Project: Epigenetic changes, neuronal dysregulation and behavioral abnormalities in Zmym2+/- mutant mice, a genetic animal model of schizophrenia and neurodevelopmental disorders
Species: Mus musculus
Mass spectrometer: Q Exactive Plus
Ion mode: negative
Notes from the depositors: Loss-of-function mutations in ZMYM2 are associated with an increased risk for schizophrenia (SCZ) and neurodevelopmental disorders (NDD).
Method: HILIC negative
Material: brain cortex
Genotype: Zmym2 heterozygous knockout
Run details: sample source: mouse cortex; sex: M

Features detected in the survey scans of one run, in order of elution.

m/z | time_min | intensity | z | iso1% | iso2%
73.157 | 2.75 | 1.2e5 | - | - | -
416.271 | 2.75 | 1.2e5 | - | - | -
107.014 | 2.75 | 1.1e5 | - | - | -
122.976 | 2.76 | 2.9e5 | - | - | -
131.059 | 2.76 | 2.8e5 | - | - | -
97.988 | 2.76 | 8.5e5 | - | - | -
179.065 | 2.77 | 1.1e6 | - | - | -
179.133 | 2.77 | 1.4e5 | - | - | -
95.014 | 2.77 | 2.0e5 | - | - | -
142.023 | 2.77 | 1.3e5 | - | - | -
323.190 | 2.77 | 1.2e5 | - | - | -
310.178 | 2.77 | 1.1e5 | - | - | -
310.126 | 2.78 | 5.2e5 | - | - | -
179.049 | 2.78 | 1.1e6 | - | - | -
502.284 | 2.78 | 3.1e5 | - | - | -
75.009 | 2.78 | 2.6e5 | - | - | -
309.174 | 2.79 | 4.2e5 | - | - | -
105.019 | 2.79 | 1.8e5 | - | - | -
528.310 | 2.79 | 1.2e6 | 1 | 32 | -
179.049 | 2.79 | 1.0e6 | - | - | -
747.520 | 2.79 | 3.9e5 | 1 | 54 | 17
464.315 | 2.79 | 2.7e5 | 1 | 39 | -
677.333 | 2.79 | 1.4e5 | - | - | -
307.195 | 2.79 | 1.2e5 | - | - | -
131.066 | 2.80 | 1.0e6 | - | - | -
179.075 | 2.80 | 1.6e5 | - | - | -
299.109 | 2.81 | 1.2e5 | - | - | -
527.286 | 2.81 | 1.2e5 | - | - | -
170.044 | 2.81 | 1.3e5 | - | - | -
97.988 | 2.82 | 9.2e5 | - | - | -
140.012 | 2.82 | 1.1e5 | - | - | -
179.069 | 2.82 | 2.7e5 | - | - | -
75.009 | 2.82 | 2.1e5 | - | - | -
502.295 | 2.82 | 1.2e5 | - | - | -
654.341 | 2.82 | 1.1e5 | - | - | -
462.300 | 2.83 | 7.6e5 | 1 | 28 | -
179.065 | 2.83 | 5.5e5 | - | - | -
116.035 | 2.83 | 2.9e5 | - | - | -
436.284 | 2.83 | 4.6e5 | 1 | 40 | -
261.132 | 2.83 | 4.0e5 | - | - | -
390.269 | 2.83 | 3.1e5 | 1 | 25 | -
279.164 | 2.83 | 1.9e5 | - | - | -
130.067 | 2.83 | 1.7e5 | - | - | -
127.015 | 2.83 | 1.5e5 | - | - | -
284.111 | 2.83 | 1.3e5 | - | - | -
430.149 | 2.83 | 1.2e5 | - | - | -
182.028 | 2.83 | 1.1e5 | - | - | -
476.279 | 2.84 | 2.1e5 | - | - | -
434.238 | 2.84 | 1.8e5 | 1 | 34 | -
98.025 | 2.85 | 2.0e5 | - | - | -
97.028 | 2.85 | 2.8e5 | - | - | -
410.238 | 2.86 | 9.6e5 | 1 | 29 | -
388.253 | 2.86 | 4.0e5 | - | - | -
392.202 | 2.86 | 3.9e5 | 1 | 14 | -
450.263 | 2.86 | 1.8e5 | - | - | -
279.127 | 2.86 | 1.2e5 | - | - | -
97.988 | 2.86 | 1.1e6 | - | - | -
76.970 | 2.86 | 7.5e5 | - | - | -
362.238 | 2.86 | 5.2e5 | - | - | -
73.029 | 2.86 | 3.1e5 | - | - | -
363.241 | 2.88 | 1.1e5 | - | - | -
149.995 | 2.88 | 2.5e5 | - | - | -
95.997 | 2.89 | 3.8e5 | - | - | -
435.289 | 2.89 | 8.7e5 | 1 | 25 | -
451.284 | 2.89 | 4.2e5 | - | - | -
75.009 | 2.89 | 1.4e5 | - | - | -
76.970 | 2.91 | 9.8e5 | - | - | -
116.067 | 2.91 | 2.5e5 | - | - | -
99.009 | 2.91 | 2.0e5 | - | - | -
339.201 | 2.91 | 2.1e5 | 1 | 17 | -
423.252 | 2.92 | 7.7e5 | 1 | 19 | 7
95.997 | 2.92 | 3.9e5 | - | - | -
449.268 | 2.92 | 2.9e5 | 1 | 21 | -
269.088 | 2.92 | 1.1e5 | - | - | -
277.185 | 2.92 | 1.5e5 | - | - | -
97.988 | 2.93 | 1.1e6 | - | - | -
325.185 | 2.93 | 5.8e5 | 1 | 24 | 9
433.273 | 2.93 | 3.9e5 | - | - | -
90.986 | 2.93 | 2.4e5 | - | - | -
407.258 | 2.93 | 1.2e6 | 1 | 27 | 3
94.981 | 2.93 | 6.4e5 | - | - | -
99.009 | 2.93 | 1.7e5 | - | - | -
155.010 | 2.93 | 1.3e6 | - | - | -
117.069 | 2.93 | 1.2e5 | - | - | -
167.021 | 2.95 | 1.2e5 | - | - | -
215.040 | 2.95 | 8.6e5 | - | - | -
453.106 | 2.95 | 4.4e5 | 1 | 17 | -
173.018 | 2.95 | 3.1e5 | - | - | -
198.075 | 2.95 | 1.3e5 | - | - | -
452.110 | 2.95 | 1.3e5 | - | - | -
295.122 | 2.95 | 1.2e5 | - | - | -
311.169 | 2.96 | 6.8e5 | 1 | 24 | -
281.143 | 2.96 | 5.1e5 | 1 | 12 | -
188.021 | 2.96 | 1.7e5 | - | - | -
118.076 | 2.96 | 1.5e5 | - | - | -
177.047 | 2.96 | 1.3e5 | - | - | -
116.068 | 2.96 | 1.7e5 | - | - | -
134.000 | 2.97 | 3.6e5 | - | - | -
249.977 | 2.97 | 2.4e5 | - | - | -
297.154 | 2.97 | 3.4e5 | - | - | -
170.960 | 2.97 | 1.3e5 | - | - | -
288.051 | 2.97 | 1.2e5 | - | - | -
160.912 | 2.97 | 7.8e5 | - | - | -
200.990 | 2.97 | 4.9e5 | - | - | -
285.047 | 2.97 | 4.3e5 | - | - | -
182.012 | 2.97 | 1.3e5 | - | - | -
136.937 | 2.98 | 1.4e5 | - | - | -
94.981 | 2.99 | 6.3e5 | - | - | -
156.944 | 2.99 | 5.4e5 | - | - | -
188.971 | 2.99 | 2.4e5 | - | - | -
169.963 | 2.99 | 2.0e5 | 1 | 15 | -
393.085 | 2.99 | 1.4e5 | 1 | 21 | -
152.044 | 2.99 | 2.6e5 | - | - | -
90.986 | 2.99 | 2.1e5 | - | - | -
557.301 | 2.99 | 1.5e5 | - | - | -
187.973 | 3.00 | 3.2e5 | - | - | -
156.952 | 3.00 | 1.1e5 | - | - | -
267.036 | 3.00 | 1.1e5 | - | - | -
122.976 | 3.00 | 2.3e5 | - | - | -
451.091 | 3.00 | 2.9e5 | - | - | -
76.970 | 3.02 | 1.1e6 | - | - | -
174.955 | 3.02 | 5.0e5 | - | - | -
155.947 | 3.02 | 8.3e5 | - | - | -
173.958 | 3.02 | 8.0e5 | - | - | -
130.087 | 3.02 | 4.5e5 | - | - | -
367.359 | 3.02 | 2.3e5 | - | - | -
184.025 | 3.02 | 2.0e5 | - | - | -
112.052 | 3.03 | 9.2e5 | - | - | -
253.021 | 3.03 | 3.6e5 | - | - | -
73.030 | 3.03 | 3.1e5 | - | - | -
158.912 | 3.03 | 8.5e5 | - | - | -
95.997 | 3.03 | 5.5e5 | - | - | -
183.018 | 3.04 | 2.6e5 | - | - | -
365.343 | 3.04 | 4.7e5 | 1 | 26 | -
128.035 | 3.04 | 4.6e5 | - | - | -
127.015 | 3.04 | 1.6e5 | - | - | -
123.057 | 3.04 | 1.4e5 | - | - | -
181.782 | 3.04 | 1.2e5 | - | - | -
339.327 | 3.04 | 3.7e5 | - | - | -
233.924 | 3.04 | 1.5e5 | - | - | -
174.962 | 3.04 | 1.5e5 | - | - | -
321.244 | 3.04 | 1.3e5 | - | - | -
146.082 | 3.05 | 6.8e5 | - | - | -
112.986 | 3.06 | 4.4e5 | - | - | -
358.284 | 3.06 | 1.9e5 | - | - | -
136.937 | 3.06 | 1.3e5 | - | - | -
340.331 | 3.06 | 1.1e5 | - | - | -
132.067 | 3.06 | 1.2e5 | - | - | -
220.119 | 3.07 | 1.4e5 | - | - | -
359.296 | 3.07 | 1.0e6 | 1 | 29 | -
150.042 | 3.07 | 5.1e5 | - | - | -
246.940 | 3.07 | 1.8e5 | - | - | -
355.265 | 3.07 | 9.5e5 | 1 | 28 | -
357.280 | 3.07 | 7.4e5 | - | - | -
364.088 | 3.07 | 2.4e5 | - | - | -
173.009 | 3.07 | 2.2e5 | - | - | -
320.232 | 3.07 | 1.4e5 | - | - | -
239.129 | 3.07 | 1.2e5 | - | - | -
511.304 | 3.07 | 1.2e5 | - | - | -
333.280 | 3.08 | 7.6e5 | 1 | 30 | -
299.260 | 3.08 | 2.5e5 | - | - | -
195.139 | 3.08 | 1.9e5 | - | - | -
215.115 | 3.08 | 1.8e5 | - | - | -
482.120 | 3.08 | 1.2e6 | - | - | -
555.274 | 3.08 | 4.4e5 | - | - | -
335.296 | 3.08 | 3.5e5 | - | - | -
343.228 | 3.08 | 2.0e5 | - | - | -
409.237 | 3.09 | 9.6e5 | 1 | 34 | -
326.658 | 3.09 | 6.6e5 | - | - | -
311.296 | 3.09 | 6.4e5 | 1 | 31 | -
327.805 | 3.09 | 4.6e5 | - | - | -
81.810 | 3.09 | 3.4e5 | - | - | -
412.211 | 3.09 | 2.7e5 | - | - | -
435.137 | 3.09 | 2.6e5 | - | - | -
191.181 | 3.09 | 2.1e5 | - | - | -
230.200 | 3.09 | 1.6e5 | - | - | -
196.059 | 3.09 | 1.3e5 | - | - | -
413.267 | 3.09 | 1.3e5 | - | - | -
102.056 | 3.09 | 3.5e5 | - | - | -
328.257 | 3.09 | 3.2e5 | - | - | -
480.285 | 3.09 | 3.0e5 | - | - | -
284.255 | 3.09 | 1.3e5 | - | - | -
509.289 | 3.10 | 5.2e5 | - | - | -
501.199 | 3.10 | 3.3e5 | - | - | -
297.281 | 3.10 | 2.0e5 | - | - | -
325.218 | 3.11 | 4.1e5 | - | - | -
653.457 | 3.11 | 3.2e5 | - | - | -
197.155 | 3.11 | 2.8e5 | - | - | -
531.273 | 3.11 | 2.6e5 | - | - | -
297.223 | 3.11 | 2.3e5 | - | - | -
301.955 | 3.11 | 2.3e5 | - | - | -
78.724 | 3.11 | 1.8e5 | - | - | -
130.062 | 3.11 | 8.0e5 | - | - | -
229.196 | 3.11 | 6.3e5 | - | - | -
333.271 | 3.11 | 5.5e5 | - | - | -
483.297 | 3.11 | 1.9e5 | - | - | -
205.196 | 3.11 | 4.0e5 | - | - | -
303.742 | 3.12 | 1.4e6 | 1 | 22 | -
75.810 | 3.12 | 1.1e6 | - | - | -
303.752 | 3.12 | 5.0e5 | - | - | -
